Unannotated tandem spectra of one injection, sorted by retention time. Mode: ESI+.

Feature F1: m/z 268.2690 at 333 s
97.9919	49
109.1012	100
123.1145	25
126.0641	62
128.0134	61
136.0097	41
160.0846	23
166.9707	18
172.0023	56
202.0643	30
222.1700	26
237.0889	37
260.0073	25

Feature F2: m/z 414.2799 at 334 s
105.0603	2
105.0696	3
159.0879	4
177.0977	3
194.1119	3
209.0822	3
209.1320	3
237.1259	100
238.1306	16
295.2046	3
315.1722	33
316.1815	8
317.1848	2
335.2149	3

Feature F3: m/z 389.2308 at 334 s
96.9119	4
149.0194	10
154.0861	3
165.1413	3
190.9619	6
191.0389	3
191.1425	100
191.1877	8
192.1503	23
196.0802	2
199.0953	3
211.1360	4
215.1301	3
224.1346	5
306.1056	4
309.3075	4
311.6836	4
312.1642	6
327.2110	3
341.0891	2
355.2516	3
365.0549	4
387.2797	7
387.3233	3
387.3503	3

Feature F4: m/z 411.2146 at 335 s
105.0755	12
144.0540	8
159.0843	9
169.0969	8
176.0243	9
179.1781	8
182.0559	9
184.8267	9
191.0892	9
194.0972	8
195.0875	10
209.1336	12
220.0726	8
237.1222	100
242.0166	12
242.1309	9
295.2161	12
306.2401	8
311.2781	9
312.1748	8
315.1260	13
315.1614	40
315.1933	51
317.1865	9
326.2397	20
328.2260	9
329.2867	8
333.0466	9

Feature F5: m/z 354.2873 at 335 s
103.0731	100
104.0783	13
123.0702	14
146.0950	11
149.1310	12
151.0358	12
163.1078	16
167.9945	12
214.9037	13
226.0377	14
234.9637	16
267.0780	12
271.1220	10
277.0597	9
294.1582	6
297.1342	12
311.0557	11
316.7454	5
327.1810	17
334.0788	12
335.1081	12
352.2765	7

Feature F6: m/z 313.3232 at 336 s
95.0634	6
95.0889	7
97.9933	7
105.0263	6
121.9593	6
123.1323	5
135.0883	7
137.1323	5
146.1077	6
149.0188	5
149.0617	18
159.0806	3
166.9772	4
167.9795	5
192.0652	4
197.1213	4
211.1991	8
217.0906	6
234.1869	4
237.1308	4
268.2598	100
268.3112	6
269.0981	3
269.2275	4
269.2625	22
269.3055	10
309.0703	4
311.2225	6

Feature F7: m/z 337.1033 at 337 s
103.0781	100
106.0306	21
119.0676	12
130.1552	17
149.0154	13
149.0636	42
149.1244	20
150.0726	22
151.0524	22
152.0201	15
161.9735	23
177.0817	19
178.9798	12
182.9917	16
187.9187	30
192.9873	21
203.0193	20
224.1131	15
224.1448	12
233.1978	18
235.1733	24
235.2096	19
276.1690	15
301.2179	12
318.0432	13
324.0644	17
327.0588	16

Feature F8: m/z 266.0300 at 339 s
99.0519	3
104.0387	3
125.9831	3
136.0132	5
140.9819	3
148.0250	12
149.0212	3
149.0406	4
152.0194	3
162.0431	14
165.9858	6
166.9889	46
167.9925	49
168.9923	9
169.9877	5
179.9857	3
181.0042	12
182.0110	17
184.1255	4
191.0179	3
191.0482	5
191.1343	3
203.1755	4
205.9982	4
208.9829	3
224.0190	100
225.0195	19
226.0164	11

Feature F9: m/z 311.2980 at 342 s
110.9723	28
111.1258	22
118.9774	10
139.0983	14
147.0819	19
151.0766	16
173.0890	17
192.9200	18
193.0602	14
201.0752	8
213.1562	15
217.0826	17
225.1667	10
228.1789	15
229.0170	11
229.1312	24
242.2273	18
263.1624	7
265.0882	8
268.2655	96
269.2740	50
282.2718	100
283.2701	47
284.2938	15
285.0614	14
285.3279	5
287.1250	12

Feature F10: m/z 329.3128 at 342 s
134.0647	15
145.1295	10
153.0182	12
167.1606	15
183.0460	7
199.9483	12
201.0474	9
207.0374	12
211.0002	15
211.0685	14
211.2007	22
212.0824	10
219.1006	14
233.9303	18
247.0963	11
249.8726	5
265.0838	17
265.1208	17
265.1514	17
268.2495	100
269.1654	8
269.2154	11
269.2477	52
269.3085	14
270.2367	23
272.0520	16
327.3423	11

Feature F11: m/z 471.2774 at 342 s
95.0860	15
109.0980	15
155.0068	15
155.0290	22
157.1296	12
162.8964	14
192.1687	10
193.0225	12
199.9490	10
203.1532	12
204.1268	11
254.1827	10
296.1211	13
299.1242	13
299.1491	26
299.2500	100
299.3115	12
300.1285	12
300.2378	20
300.2783	11
301.1029	11
353.2176	40
353.2493	30
354.2235	11
375.3813	10
395.1942	11
413.0570	11
469.1920	18

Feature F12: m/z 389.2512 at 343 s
96.0841	11
109.0766	11
146.0586	11
149.0200	8
165.1256	9
165.9741	8
169.0971	7
192.1547	8
196.0166	8
207.0953	7
215.1280	7
222.0880	8
224.0834	8
237.9424	10
241.0786	9
241.1387	11
244.1021	8
275.2142	8
275.2381	9
305.1725	12
307.1721	9
341.0017	10
343.2528	7
345.1067	10
371.0345	7
387.1756	9
387.2496	9
389.2531	100

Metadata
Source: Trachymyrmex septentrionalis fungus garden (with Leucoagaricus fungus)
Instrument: maXis
This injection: material: fungus garden; latitude and longitude as deposited: 34.39 N, 79.00 W; setting: North Carolina (colony collection site); method: UPLC C18 reversed phase, maXis Q-TOF, ESI positive; health: healthy; extract: dichloromethane-methanol 2:1
Dataset: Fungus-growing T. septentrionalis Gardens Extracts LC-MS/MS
